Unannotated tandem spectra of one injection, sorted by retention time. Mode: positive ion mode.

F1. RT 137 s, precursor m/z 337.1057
Ion m/z | Abundance
117.093 | 0.049
120.977 | 0.055
150.053 | 0.083
158.998 | 0.066
176.040 | 0.045
193.052 | 0.051
196.035 | 0.053
201.978 | 0.045
203.079 | 0.043
204.035 | 0.053
224.122 | 0.049
257.041 | 0.087
271.841 | 0.073
273.054 | 0.045
283.058 | 0.056
326.061 | 0.154
329.126 | 0.055
337.104 | 1.000

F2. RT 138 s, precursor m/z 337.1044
Ion m/z | Abundance
109.063 | 0.039
127.033 | 0.021
148.037 | 0.022
159.100 | 0.021
177.054 | 0.036
207.118 | 0.030
211.006 | 0.025
216.114 | 0.025
221.029 | 0.036
228.031 | 0.022
246.279 | 0.023
281.061 | 0.032
316.107 | 0.029
321.092 | 0.027
326.068 | 0.126
335.125 | 0.029
335.197 | 0.027
337.104 | 1.000

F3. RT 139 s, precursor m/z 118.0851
Ion m/z | Abundance
113.963 | 0.049
118.087 | 1.000

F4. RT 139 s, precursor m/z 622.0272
Ion m/z | Abundance
139.038 | 0.030
177.055 | 0.028
186.002 | 0.034
207.062 | 0.034
245.940 | 0.035
250.070 | 0.039
319.204 | 0.028
325.073 | 0.032
356.116 | 0.030
379.120 | 0.029
455.993 | 0.032
469.109 | 0.031
475.990 | 0.030
540.009 | 0.111
558.016 | 0.041
619.156 | 0.034
619.275 | 0.030
622.030 | 1.000

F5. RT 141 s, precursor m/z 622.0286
Ion m/z | Abundance
147.039 | 0.038
207.066 | 0.039
243.948 | 0.051
305.960 | 0.035
309.955 | 0.043
318.048 | 0.046
329.957 | 0.040
332.945 | 0.040
373.956 | 0.044
393.966 | 0.106
455.989 | 0.035
463.115 | 0.093
540.006 | 0.104
557.999 | 0.056
572.128 | 0.035
595.190 | 0.035
619.185 | 0.040
622.029 | 1.000

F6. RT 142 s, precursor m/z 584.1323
Ion m/z | Abundance
207.062 | 0.514
313.071 | 0.542
339.064 | 0.152
351.015 | 0.156
369.027 | 0.209
369.119 | 0.184
387.039 | 0.333
415.108 | 0.156
433.104 | 0.216
437.087 | 0.436
455.093 | 0.465
456.103 | 0.145
467.080 | 0.156
489.075 | 0.167
490.082 | 0.156
518.605 | 0.184
565.150 | 0.156
584.127 | 1.000

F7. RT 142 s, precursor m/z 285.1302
Ion m/z | Abundance
91.053 | 0.085
97.027 | 0.104
101.947 | 0.100
121.105 | 0.104
146.963 | 0.122
149.008 | 0.093
171.080 | 0.107
172.991 | 0.078
173.093 | 0.074
177.004 | 0.107
183.031 | 0.111
189.126 | 0.074
191.067 | 0.122
202.975 | 0.093
210.060 | 0.085
261.038 | 0.089
265.088 | 0.111
285.133 | 1.000

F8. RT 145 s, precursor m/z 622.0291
Ion m/z | Abundance
245.938 | 0.050
246.139 | 0.052
265.076 | 0.046
289.942 | 0.059
331.956 | 0.069
339.026 | 0.050
343.074 | 0.106
373.974 | 0.052
393.202 | 0.046
451.167 | 0.067
477.994 | 0.047
531.614 | 0.044
540.008 | 0.099
558.000 | 0.045
601.174 | 0.044
601.278 | 0.051
619.165 | 0.187
622.030 | 1.000

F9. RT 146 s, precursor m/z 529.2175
Ion m/z | Abundance
98.033 | 0.055
117.030 | 0.069
118.010 | 0.067
125.063 | 0.061
145.028 | 0.164
160.077 | 0.193
162.122 | 0.057
177.054 | 0.764
178.059 | 0.057
185.021 | 0.057
191.119 | 0.191
203.069 | 0.078
245.082 | 0.054
263.088 | 0.096
339.117 | 0.096
346.145 | 0.063
511.133 | 0.066
529.215 | 1.000

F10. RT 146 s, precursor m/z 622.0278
Ion m/z | Abundance
207.069 | 0.048
245.943 | 0.068
287.958 | 0.049
309.942 | 0.050
313.074 | 0.055
343.078 | 0.094
347.106 | 0.048
367.081 | 0.047
415.977 | 0.067
445.121 | 0.067
476.001 | 0.068
540.006 | 0.106
558.003 | 0.049
619.158 | 0.187
619.212 | 0.048
619.286 | 0.073
620.307 | 0.047
622.030 | 1.000

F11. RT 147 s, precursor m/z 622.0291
Ion m/z | Abundance
148.078 | 0.051
269.944 | 0.045
288.986 | 0.050
317.062 | 0.108
331.958 | 0.052
342.870 | 0.045
343.082 | 0.055
394.983 | 0.055
434.021 | 0.047
458.050 | 0.049
463.108 | 0.053
477.982 | 0.068
540.002 | 0.120
619.160 | 0.140
619.224 | 0.065
619.287 | 0.077
620.142 | 0.049
622.028 | 1.000

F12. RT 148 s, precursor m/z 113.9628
Ion m/z | Abundance
90.946 | 0.353
108.958 | 0.460
113.963 | 1.000

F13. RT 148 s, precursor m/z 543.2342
Ion m/z | Abundance
145.027 | 0.056
147.046 | 0.041
160.074 | 0.070
177.055 | 0.195
178.053 | 0.050
205.133 | 0.072
207.068 | 0.106
287.033 | 0.041
451.490 | 0.069
498.498 | 0.053
499.003 | 0.053
508.995 | 0.044
510.009 | 0.040
512.169 | 0.044
519.512 | 0.048
526.077 | 0.048
541.224 | 0.048
543.232 | 1.000

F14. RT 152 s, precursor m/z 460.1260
Ion m/z | Abundance
95.087 | 0.068
124.041 | 0.121
145.027 | 0.072
145.047 | 0.074
175.144 | 0.084
193.049 | 1.000
194.048 | 0.151
229.090 | 0.123
229.129 | 0.070
241.065 | 0.290
268.081 | 0.245
300.060 | 0.080
328.044 | 0.084
343.078 | 0.174
357.712 | 0.076
367.087 | 0.080
409.089 | 0.114
460.123 | 0.671

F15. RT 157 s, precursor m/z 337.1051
Ion m/z | Abundance
77.038 | 0.048
83.049 | 0.066
149.137 | 0.100
153.019 | 0.139
164.070 | 0.048
167.070 | 0.087
219.016 | 0.087
219.177 | 0.053
221.815 | 0.057
246.994 | 0.062
261.017 | 0.048
273.072 | 0.112
291.108 | 0.050
295.070 | 0.066
319.085 | 0.139
335.094 | 0.059
335.132 | 0.053
337.105 | 1.000

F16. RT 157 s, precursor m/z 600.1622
Ion m/z | Abundance
85.028 | 0.308
129.055 | 0.191
147.067 | 0.198
153.019 | 0.346
249.112 | 0.148
273.072 | 1.000
274.080 | 0.172
288.059 | 0.150
310.065 | 0.153
331.101 | 0.146
347.041 | 0.160
365.053 | 0.282
436.138 | 0.153
446.057 | 0.157
446.107 | 0.654
464.127 | 0.177
581.193 | 0.134
600.168 | 0.917

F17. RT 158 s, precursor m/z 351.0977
Ion m/z | Abundance
81.034 | 0.073
85.028 | 0.105
109.027 | 0.076
127.039 | 0.314
153.016 | 0.271
179.025 | 0.073
179.233 | 0.073
189.045 | 0.075
207.015 | 0.065
219.017 | 0.092
231.050 | 0.079
237.024 | 0.187
273.076 | 0.452
276.026 | 0.062
319.074 | 0.355
328.082 | 1.000
329.080 | 0.070
347.041 | 0.102

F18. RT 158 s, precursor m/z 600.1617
Ion m/z | Abundance
85.027 | 0.541
135.078 | 0.398
189.021 | 0.418
207.065 | 1.000
208.067 | 0.592
229.055 | 0.470
232.099 | 0.398
271.057 | 0.449
273.076 | 1.000
274.078 | 0.510
289.056 | 1.000
331.108 | 0.428
347.038 | 0.551
366.041 | 0.530
369.121 | 0.643
419.144 | 0.521
446.119 | 0.561
597.182 | 0.418

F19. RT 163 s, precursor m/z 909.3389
Ion m/z | Abundance
127.036 | 0.020
129.056 | 0.013
145.046 | 0.010
147.044 | 0.028
147.065 | 0.046
153.019 | 0.132
171.027 | 0.014
273.076 | 1.000
274.079 | 0.155
275.084 | 0.012
419.139 | 0.024
420.130 | 0.016
435.128 | 0.011
437.145 | 0.011
581.121 | 0.014
581.184 | 0.109
582.187 | 0.017
583.195 | 0.011

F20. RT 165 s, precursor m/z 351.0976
Ion m/z | Abundance
85.029 | 0.361
111.043 | 0.177
129.056 | 0.331
147.046 | 0.221
153.019 | 0.338
237.026 | 0.204
246.042 | 0.241
271.059 | 0.980
272.063 | 0.368
273.029 | 0.177
273.074 | 0.789
274.072 | 0.194
310.073 | 0.679
318.069 | 0.445
327.072 | 0.207
328.083 | 1.000
329.027 | 0.324
347.046 | 0.575

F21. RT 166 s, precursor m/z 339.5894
Ion m/z | Abundance
91.039 | 0.500
146.061 | 0.560
148.049 | 0.500
155.056 | 0.620
163.075 | 0.640
177.060 | 0.760
205.068 | 0.480
211.085 | 0.580
219.056 | 0.460
234.077 | 0.480
263.049 | 0.560
271.058 | 1.000
273.083 | 0.600
279.024 | 0.460
303.059 | 0.680
309.834 | 0.520
310.071 | 0.480
314.091 | 0.540

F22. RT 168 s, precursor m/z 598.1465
Ion m/z | Abundance
85.028 | 0.037
145.033 | 0.033
207.069 | 0.058
271.060 | 1.000
272.062 | 0.099
273.073 | 0.091
287.055 | 0.035
309.012 | 0.032
327.015 | 0.061
329.022 | 0.036
331.102 | 0.052
345.031 | 0.267
346.028 | 0.046
363.038 | 0.222
365.052 | 0.030
471.059 | 0.049
579.174 | 0.198
580.157 | 0.046

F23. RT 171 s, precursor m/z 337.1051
Ion m/z | Abundance
89.059 | 0.044
109.021 | 0.032
117.032 | 0.034
132.945 | 0.038
138.066 | 0.048
145.023 | 0.062
158.994 | 0.038
167.110 | 0.032
177.004 | 0.038
177.054 | 0.678
178.059 | 0.038
189.053 | 0.043
195.064 | 0.048
271.032 | 0.035
285.052 | 0.053
321.103 | 0.065
328.921 | 0.054
337.106 | 1.000

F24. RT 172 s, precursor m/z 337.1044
Ion m/z | Abundance
86.900 | 0.041
97.991 | 0.036
146.063 | 0.044
148.993 | 0.039
150.022 | 0.050
152.116 | 0.053
170.110 | 0.038
174.110 | 0.038
177.053 | 0.253
234.986 | 0.042
235.055 | 0.054
266.136 | 0.044
298.117 | 0.042
321.093 | 0.060
322.087 | 0.048
324.917 | 0.039
330.123 | 0.044
337.106 | 1.000

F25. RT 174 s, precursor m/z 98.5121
Ion m/z | Abundance
77.999 | 0.167
87.005 | 1.000
87.079 | 0.124
96.008 | 0.302

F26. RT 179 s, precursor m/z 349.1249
Ion m/z | Abundance
85.031 | 0.055
109.061 | 0.055
149.069 | 0.055
155.975 | 0.055
164.069 | 0.252
182.079 | 0.157
201.012 | 0.086
237.169 | 0.048
245.113 | 0.168
261.119 | 0.099
265.085 | 0.042
267.119 | 0.057
332.104 | 0.069
343.075 | 0.044
347.060 | 0.055
347.078 | 0.069
347.120 | 0.044
349.127 | 1.000

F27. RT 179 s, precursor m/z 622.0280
Ion m/z | Abundance
121.100 | 0.032
127.042 | 0.035
139.112 | 0.041
151.112 | 0.079
207.063 | 0.041
213.159 | 0.034
285.170 | 0.029
317.066 | 0.132
323.252 | 0.037
325.113 | 0.035
332.944 | 0.036
373.964 | 0.033
377.079 | 0.041
393.970 | 0.039
478.003 | 0.063
540.027 | 0.055
558.017 | 0.038
622.028 | 1.000

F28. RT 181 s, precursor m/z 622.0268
Ion m/z | Abundance
103.039 | 0.049
127.040 | 0.078
145.049 | 0.064
163.061 | 0.064
175.041 | 0.092
207.065 | 0.284
289.096 | 0.034
302.042 | 0.036
316.996 | 0.034
317.065 | 1.000
318.068 | 0.115
321.243 | 0.039
351.103 | 0.050
369.124 | 0.036
540.003 | 0.039
558.008 | 0.034
620.213 | 0.033
622.030 | 0.617

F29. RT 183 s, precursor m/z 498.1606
Ion m/z | Abundance
118.083 | 0.093
121.026 | 0.124
125.136 | 0.093
127.037 | 0.310
145.049 | 0.096
147.042 | 0.180
147.079 | 0.115
166.050 | 1.000
185.026 | 0.090
190.974 | 0.101
216.088 | 0.101
250.108 | 0.138
289.065 | 0.096
306.036 | 0.093
411.767 | 0.099
463.154 | 0.113
475.085 | 0.090
495.183 | 0.158

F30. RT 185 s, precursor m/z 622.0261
Ion m/z | Abundance
155.862 | 0.042
176.046 | 0.051
177.052 | 0.056
208.071 | 0.041
212.916 | 0.043
245.941 | 0.047
247.935 | 0.054
271.065 | 0.046
287.949 | 0.067
289.941 | 0.112
317.064 | 0.161
318.075 | 0.051
331.950 | 0.049
393.967 | 0.110
540.014 | 0.062
558.006 | 0.074
611.228 | 0.053
622.028 | 1.000

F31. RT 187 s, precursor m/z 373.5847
Ion m/z | Abundance
152.985 | 0.059
153.018 | 0.646
175.027 | 0.058
185.007 | 0.062
237.025 | 0.063
261.023 | 0.059
263.008 | 0.058
273.077 | 1.000
274.081 | 0.237
275.077 | 0.073
281.033 | 0.065
289.034 | 0.062
302.046 | 0.073
311.051 | 0.104
317.057 | 0.068
319.075 | 0.069
347.042 | 0.063
365.073 | 0.224

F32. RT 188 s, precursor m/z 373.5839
Ion m/z | Abundance
129.055 | 0.059
147.046 | 0.083
147.061 | 0.097
153.019 | 0.433
161.015 | 0.067
170.999 | 0.074
188.063 | 0.065
192.954 | 0.059
203.020 | 0.059
229.086 | 0.059
273.031 | 0.067
273.076 | 1.000
273.108 | 0.059
274.079 | 0.068
281.032 | 0.070
311.055 | 0.074
329.055 | 0.081
365.050 | 0.103

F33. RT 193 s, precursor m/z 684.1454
Ion m/z | Abundance
159.084 | 0.121
177.055 | 0.115
208.074 | 0.124
223.152 | 0.118
259.097 | 0.134
271.060 | 0.997
293.039 | 1.000
309.014 | 0.182
345.025 | 0.124
387.037 | 0.204
388.056 | 0.118
488.156 | 0.127
549.098 | 0.159
601.157 | 0.388
643.166 | 0.382
665.157 | 0.115
669.146 | 0.143
677.148 | 0.121

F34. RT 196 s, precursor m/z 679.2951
Ion m/z | Abundance
166.086 | 0.212
177.061 | 0.200
204.064 | 0.248
207.065 | 0.188
208.071 | 0.212
271.131 | 0.184
307.115 | 0.228
326.117 | 0.180
337.117 | 0.208
355.122 | 0.196
366.143 | 0.220
474.176 | 0.208
490.194 | 0.176
523.225 | 0.196
627.240 | 0.328
647.289 | 0.200
659.266 | 0.328
679.297 | 1.000

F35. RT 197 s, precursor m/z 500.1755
Ion m/z | Abundance
87.081 | 0.075
119.047 | 0.051
121.029 | 0.085
127.041 | 0.099
137.059 | 0.061
145.049 | 0.072
147.041 | 0.054
166.049 | 0.444
167.052 | 0.059
177.054 | 0.195
178.036 | 0.051
207.067 | 0.083
245.170 | 0.073
252.124 | 1.000
253.130 | 0.102
254.127 | 0.097
285.089 | 0.070
321.172 | 0.049

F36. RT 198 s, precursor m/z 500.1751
Ion m/z | Abundance
121.030 | 0.152
127.038 | 0.118
159.083 | 0.070
166.051 | 0.623
177.055 | 0.227
207.066 | 0.159
217.111 | 0.118
219.135 | 0.095
223.160 | 0.070
229.087 | 0.075
244.094 | 0.091
252.124 | 1.000
309.125 | 0.073
338.111 | 0.109
450.001 | 0.080
450.826 | 0.080
454.016 | 0.070
498.207 | 0.089

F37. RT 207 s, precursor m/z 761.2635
Ion m/z | Abundance
121.100 | 0.152
287.091 | 0.165
295.056 | 0.140
307.064 | 0.170
325.069 | 0.299
337.073 | 0.204
355.080 | 0.111
379.078 | 0.115
380.085 | 0.102
391.084 | 0.152
409.092 | 0.136
415.074 | 0.095
421.102 | 0.127
440.106 | 0.095
457.108 | 0.373
487.179 | 0.095
743.240 | 0.167
761.267 | 1.000

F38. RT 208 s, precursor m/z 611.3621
Ion m/z | Abundance
121.101 | 0.261
123.116 | 0.452
135.116 | 0.265
147.116 | 0.520
167.143 | 0.279
207.066 | 0.364
273.261 | 0.269
277.248 | 0.258
289.253 | 0.526
291.268 | 0.456
292.269 | 0.254
307.261 | 1.000
308.266 | 0.410
309.276 | 0.261
325.271 | 0.364
327.288 | 0.986
573.328 | 0.307
609.245 | 0.283

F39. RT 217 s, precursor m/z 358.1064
Ion m/z | Abundance
85.028 | 0.176
153.020 | 0.245
161.057 | 0.129
198.108 | 0.107
203.023 | 0.110
225.008 | 0.123
243.019 | 0.141
244.044 | 0.123
244.125 | 0.113
259.043 | 0.110
287.062 | 0.157
287.091 | 0.258
316.147 | 0.126
317.081 | 0.472
317.289 | 0.107
318.024 | 0.113
335.090 | 1.000
343.049 | 0.204

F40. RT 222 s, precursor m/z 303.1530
Ion m/z | Abundance
103.039 | 0.029
125.101 | 0.031
149.130 | 0.034
159.053 | 0.036
193.043 | 0.051
196.966 | 0.042
198.081 | 0.036
202.093 | 0.042
227.122 | 0.052
231.110 | 0.047
243.059 | 0.036
265.104 | 0.062
281.041 | 0.031
281.123 | 0.032
288.148 | 0.031
294.143 | 0.124
297.872 | 0.032
303.154 | 1.000

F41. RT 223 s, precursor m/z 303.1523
Ion m/z | Abundance
165.060 | 0.024
182.078 | 0.025
190.070 | 0.020
196.133 | 0.033
199.093 | 0.020
210.104 | 0.024
225.116 | 0.031
227.106 | 0.023
236.220 | 0.021
241.115 | 0.025
256.106 | 0.025
265.107 | 0.029
266.153 | 0.042
280.067 | 0.027
285.144 | 0.019
288.143 | 0.028
294.148 | 0.042
303.152 | 1.000

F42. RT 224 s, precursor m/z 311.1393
Ion m/z | Abundance
211.055 | 0.099
241.027 | 0.048
255.007 | 0.072
258.092 | 0.096
265.103 | 0.075
287.125 | 0.064
288.112 | 0.056
288.927 | 0.080
294.062 | 0.096
295.183 | 0.061
296.117 | 0.091
297.086 | 0.059
299.127 | 0.088
302.123 | 0.061
309.108 | 0.094
309.148 | 0.051
309.201 | 0.064
311.139 | 1.000

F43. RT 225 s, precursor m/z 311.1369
Ion m/z | Abundance
91.053 | 0.077
145.012 | 0.088
152.073 | 0.074
201.136 | 0.085
211.152 | 0.080
212.146 | 0.071
215.046 | 0.069
241.969 | 0.069
243.036 | 0.162
258.054 | 0.069
278.125 | 0.077
282.137 | 0.085
284.103 | 0.069
287.127 | 0.093
288.132 | 0.088
289.131 | 0.091
296.133 | 0.151
311.140 | 1.000

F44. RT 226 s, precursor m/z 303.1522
Ion m/z | Abundance
155.011 | 0.015
155.051 | 0.014
170.049 | 0.016
177.074 | 0.013
226.095 | 0.021
227.113 | 0.016
236.055 | 0.015
256.106 | 0.031
258.854 | 0.018
265.105 | 0.012
287.256 | 0.013
288.147 | 0.014
294.114 | 0.017
294.149 | 0.030
296.148 | 0.020
301.110 | 0.016
301.219 | 0.017
303.153 | 1.000

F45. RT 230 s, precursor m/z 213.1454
Ion m/z | Abundance
124.122 | 0.057
143.985 | 0.065
147.934 | 0.045
150.067 | 0.077
162.004 | 0.156
191.042 | 0.097
192.059 | 0.108
195.125 | 0.190
205.103 | 0.043
213.149 | 1.000

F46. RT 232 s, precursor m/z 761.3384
Ion m/z | Abundance
103.123 | 0.025
151.073 | 0.024
153.096 | 0.026
216.109 | 0.026
251.181 | 0.030
323.089 | 0.030
389.158 | 0.024
409.191 | 0.025
419.101 | 0.025
472.224 | 0.039
619.301 | 0.027
733.348 | 0.082
734.344 | 0.028
735.344 | 0.026
737.165 | 0.026
758.833 | 0.037
759.314 | 0.031
761.337 | 1.000

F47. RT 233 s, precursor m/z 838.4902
Ion m/z | Abundance
137.064 | 0.032
167.068 | 0.044
182.173 | 0.030
185.112 | 0.030
205.107 | 0.049
265.107 | 0.029
301.090 | 0.029
399.165 | 0.032
541.326 | 0.035
568.330 | 0.033
569.313 | 0.032
671.258 | 0.029
708.383 | 0.045
793.296 | 0.036
795.164 | 0.031
822.472 | 0.054
836.039 | 0.102
838.493 | 1.000

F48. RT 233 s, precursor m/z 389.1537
Ion m/z | Abundance
107.973 | 0.077
111.045 | 0.088
130.067 | 0.284
171.103 | 0.097
182.057 | 0.083
187.096 | 0.124
210.179 | 0.113
249.129 | 0.072
277.009 | 0.066
287.084 | 0.069
305.091 | 0.069
309.103 | 0.097
311.089 | 0.088
315.102 | 0.066
374.198 | 0.097
377.146 | 0.099
387.238 | 0.077
389.154 | 1.000

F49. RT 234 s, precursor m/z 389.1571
Ion m/z | Abundance
117.033 | 0.050
130.069 | 0.156
131.072 | 0.045
149.024 | 0.058
170.031 | 0.058
191.076 | 0.059
202.024 | 0.050
209.048 | 0.046
213.051 | 0.045
216.077 | 0.056
240.061 | 0.056
253.123 | 0.065
286.058 | 0.048
303.378 | 0.054
361.675 | 0.050
382.671 | 0.048
387.057 | 0.063
389.157 | 1.000

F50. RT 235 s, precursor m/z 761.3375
Ion m/z | Abundance
151.038 | 0.016
163.073 | 0.015
207.066 | 0.019
272.066 | 0.015
286.158 | 0.016
295.100 | 0.016
312.116 | 0.017
365.075 | 0.015
389.155 | 0.029
389.668 | 0.016
403.072 | 0.016
661.329 | 0.021
664.294 | 0.018
676.333 | 0.045
733.343 | 0.072
734.318 | 0.021
740.359 | 0.019
761.338 | 1.000

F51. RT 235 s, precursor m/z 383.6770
Ion m/z | Abundance
94.905 | 0.090
115.075 | 0.074
151.126 | 0.074
171.108 | 0.085
188.031 | 0.088
203.089 | 0.101
222.117 | 0.085
242.061 | 0.080
270.094 | 0.077
312.150 | 0.085
323.124 | 0.085
329.116 | 0.119
354.680 | 0.117
360.709 | 0.090
368.658 | 0.127
369.677 | 0.156
381.179 | 0.098
383.680 | 1.000

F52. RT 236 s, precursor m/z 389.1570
Ion m/z | Abundance
123.065 | 0.141
130.072 | 0.160
172.069 | 0.103
177.056 | 0.103
183.072 | 0.115
196.945 | 0.111
202.106 | 0.118
206.825 | 0.095
252.021 | 0.095
263.073 | 0.107
289.686 | 0.126
293.118 | 0.099
325.120 | 0.099
333.124 | 0.099
361.155 | 0.210
379.084 | 0.115
382.141 | 0.111
389.153 | 1.000

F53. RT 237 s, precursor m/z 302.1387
Ion m/z | Abundance
81.070 | 0.697
84.047 | 0.940
169.930 | 0.485
173.016 | 1.000
177.114 | 0.364
194.995 | 0.667
196.963 | 0.697
201.004 | 0.333
219.031 | 1.000
226.122 | 0.637
240.077 | 0.637
261.856 | 0.818
274.949 | 0.697
276.942 | 0.758
281.053 | 0.970

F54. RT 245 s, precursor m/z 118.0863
Ion m/z | Abundance
116.980 | 0.102
117.990 | 0.135
118.086 | 1.000
118.118 | 0.066

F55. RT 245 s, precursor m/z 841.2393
Ion m/z | Abundance
109.032 | 0.075
127.039 | 0.116
136.074 | 0.042
211.130 | 0.042
268.118 | 0.072
281.075 | 0.046
308.104 | 0.045
333.057 | 0.100
334.058 | 0.052
361.056 | 0.100
363.055 | 0.046
391.102 | 1.000
392.109 | 0.190
523.669 | 0.043
525.609 | 0.051
838.489 | 0.142
839.503 | 0.058
841.229 | 0.276

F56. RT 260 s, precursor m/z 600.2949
Ion m/z | Abundance
76.023 | 0.243
133.030 | 0.161
133.968 | 0.128
143.091 | 0.124
162.024 | 0.202
169.061 | 0.133
174.973 | 0.124
179.046 | 0.413
229.103 | 0.142
259.035 | 0.142
275.199 | 0.321
308.090 | 0.170
319.104 | 0.133
373.258 | 0.147
395.197 | 0.128
450.061 | 0.147
483.309 | 0.133
600.296 | 1.000

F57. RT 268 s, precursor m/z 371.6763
Ion m/z | Abundance
86.098 | 0.053
145.033 | 0.048
178.230 | 0.060
206.943 | 0.062
270.141 | 0.072
294.153 | 0.067
307.162 | 0.052
326.660 | 0.089
327.662 | 0.147
328.943 | 0.055
335.671 | 0.075
340.653 | 0.058
349.663 | 0.102
362.672 | 0.050
363.174 | 0.102
363.670 | 0.068
364.805 | 0.072
371.677 | 1.000

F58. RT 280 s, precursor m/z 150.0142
Ion m/z | Abundance
105.035 | 0.527
105.064 | 0.344
105.960 | 0.172
132.005 | 0.860
133.086 | 0.194
150.013 | 1.000

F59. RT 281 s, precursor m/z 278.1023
Ion m/z | Abundance
81.033 | 0.088
90.975 | 0.108
113.959 | 0.095
120.040 | 0.064
121.036 | 0.108
139.062 | 0.068
139.081 | 0.064
145.092 | 0.071
160.113 | 0.294
166.051 | 1.000
167.052 | 0.115
192.142 | 0.318
213.922 | 0.128
220.084 | 0.068
220.134 | 0.216
233.222 | 0.098
248.135 | 0.088
278.101 | 0.341

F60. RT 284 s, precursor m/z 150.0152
Ion m/z | Abundance
89.059 | 0.120
99.004 | 0.234
105.031 | 0.115
109.056 | 0.172
110.033 | 0.115
133.101 | 0.099
140.948 | 0.120
146.020 | 0.109
150.014 | 1.000

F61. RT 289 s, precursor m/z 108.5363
Ion m/z | Abundance
86.517 | 0.114
87.007 | 0.081
96.007 | 0.049
97.515 | 0.195
98.512 | 1.000
98.603 | 0.043
100.339 | 0.043
106.516 | 0.084

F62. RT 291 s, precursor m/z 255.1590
Ion m/z | Abundance
80.945 | 0.108
135.061 | 0.120
137.130 | 0.095
140.077 | 0.100
153.086 | 0.058
163.081 | 0.079
176.063 | 0.116
177.127 | 0.075
184.076 | 0.066
193.157 | 0.120
195.140 | 1.000
199.101 | 0.129
204.031 | 0.087
218.124 | 0.083
233.059 | 0.187
237.170 | 0.154
251.006 | 0.104
255.162 | 0.697

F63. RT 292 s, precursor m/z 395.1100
Ion m/z | Abundance
183.132 | 0.149
184.999 | 0.073
200.963 | 0.097
203.087 | 0.109
263.108 | 0.109
269.967 | 0.069
276.850 | 0.121
277.176 | 0.085
297.052 | 0.101
298.982 | 0.089
301.370 | 0.069
306.893 | 0.069
330.383 | 0.113
372.044 | 0.117
379.165 | 0.117
381.086 | 0.073
393.163 | 0.077
395.114 | 1.000

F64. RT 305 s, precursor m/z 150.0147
Ion m/z | Abundance
98.999 | 0.313
105.034 | 0.446
122.020 | 0.313
126.998 | 0.265
131.929 | 0.361
150.015 | 1.000

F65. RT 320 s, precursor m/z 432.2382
Ion m/z | Abundance
91.053 | 0.057
93.069 | 0.084
105.070 | 0.828
106.045 | 0.059
113.049 | 0.068
119.052 | 0.116
121.064 | 0.342
147.067 | 0.061
253.075 | 0.059
260.930 | 0.066
267.120 | 0.168
271.009 | 0.070
278.981 | 0.070
370.077 | 0.082
387.138 | 0.098
387.181 | 1.000
388.182 | 0.098
432.237 | 0.585

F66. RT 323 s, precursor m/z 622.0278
Ion m/z | Abundance
127.039 | 0.039
226.035 | 0.033
227.957 | 0.032
261.092 | 0.039
292.949 | 0.031
309.957 | 0.034
351.943 | 0.033
373.960 | 0.040
376.947 | 0.037
393.962 | 0.040
395.951 | 0.034
477.985 | 0.051
500.874 | 0.032
540.001 | 0.115
558.011 | 0.034
584.435 | 0.037
605.323 | 0.032
622.029 | 1.000

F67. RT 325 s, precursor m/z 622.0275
Ion m/z | Abundance
160.796 | 0.030
241.947 | 0.025
269.936 | 0.066
289.945 | 0.036
290.928 | 0.031
315.196 | 0.029
332.951 | 0.025
413.666 | 0.033
414.006 | 0.029
437.975 | 0.025
454.903 | 0.033
540.013 | 0.110
541.024 | 0.037
573.323 | 0.028
573.747 | 0.025
588.249 | 0.029
612.879 | 0.025
622.030 | 1.000

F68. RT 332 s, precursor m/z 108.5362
Ion m/z | Abundance
87.004 | 1.000
95.025 | 0.370
96.009 | 0.630
105.015 | 0.280

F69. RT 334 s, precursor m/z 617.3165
Ion m/z | Abundance
101.059 | 0.173
123.079 | 0.118
129.054 | 0.380
164.953 | 0.114
167.937 | 0.110
169.079 | 0.232
187.097 | 0.350
227.126 | 0.194
228.113 | 0.135
245.141 | 0.287
290.014 | 0.177
331.964 | 0.152
337.095 | 0.118
413.972 | 0.190
458.685 | 0.165
540.010 | 0.127
577.029 | 0.114
617.314 | 1.000

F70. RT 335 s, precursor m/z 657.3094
Ion m/z | Abundance
187.096 | 0.025
188.103 | 0.019
209.082 | 0.034
227.090 | 0.042
233.145 | 0.019
245.136 | 0.035
246.148 | 0.029
267.124 | 0.034
285.159 | 0.020
337.089 | 0.025
337.655 | 0.035
413.177 | 0.168
414.187 | 0.026
453.202 | 0.076
490.679 | 0.026
582.055 | 0.022
639.326 | 0.021
657.306 | 1.000

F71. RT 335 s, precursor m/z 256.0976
Ion m/z | Abundance
156.079 | 0.061
175.039 | 0.044
183.921 | 0.056
184.076 | 0.094
186.969 | 0.051
212.075 | 0.048
212.989 | 0.041
213.073 | 0.145
213.937 | 0.068
214.082 | 0.041
214.930 | 0.111
215.159 | 0.048
222.945 | 0.041
229.052 | 0.087
234.970 | 0.073
240.268 | 0.056
241.074 | 0.165
256.098 | 1.000

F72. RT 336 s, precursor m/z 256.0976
Ion m/z | Abundance
163.990 | 0.109
184.076 | 0.078
213.076 | 0.174
214.081 | 0.078
216.063 | 0.050
237.218 | 0.081
238.033 | 0.043
239.136 | 0.112
245.091 | 0.074
256.098 | 1.000

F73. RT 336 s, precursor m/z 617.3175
Ion m/z | Abundance
111.044 | 0.291
129.054 | 0.146
169.084 | 0.152
187.094 | 0.339
188.104 | 0.093
227.124 | 0.267
245.138 | 0.185
247.926 | 0.093
337.101 | 0.172
364.106 | 0.077
373.197 | 0.154
394.078 | 0.080
413.979 | 0.085
465.012 | 0.085
539.763 | 0.080
586.720 | 0.098
603.545 | 0.146
617.316 | 1.000

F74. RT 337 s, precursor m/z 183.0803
Ion m/z | Abundance
97.967 | 0.047
105.035 | 0.533
106.040 | 0.057
113.964 | 0.051
124.035 | 0.051
130.995 | 0.053
133.039 | 0.064
141.957 | 0.328
153.022 | 0.057
159.927 | 0.051
159.967 | 0.199
160.971 | 0.047
165.963 | 0.047
170.041 | 0.066
177.964 | 0.092
177.982 | 0.076
179.049 | 0.049
183.078 | 1.000

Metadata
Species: Citrus sinensis
Acquired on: maXis 4G
Preparation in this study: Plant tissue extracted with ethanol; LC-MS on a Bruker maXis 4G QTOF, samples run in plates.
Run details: health: Unclassified; material: Leaf; genotype: rootstock: 897 (Cleo x Flying Dragon Trifoliate); strain: Ruby Red; hlb disease rating: 1
Dataset: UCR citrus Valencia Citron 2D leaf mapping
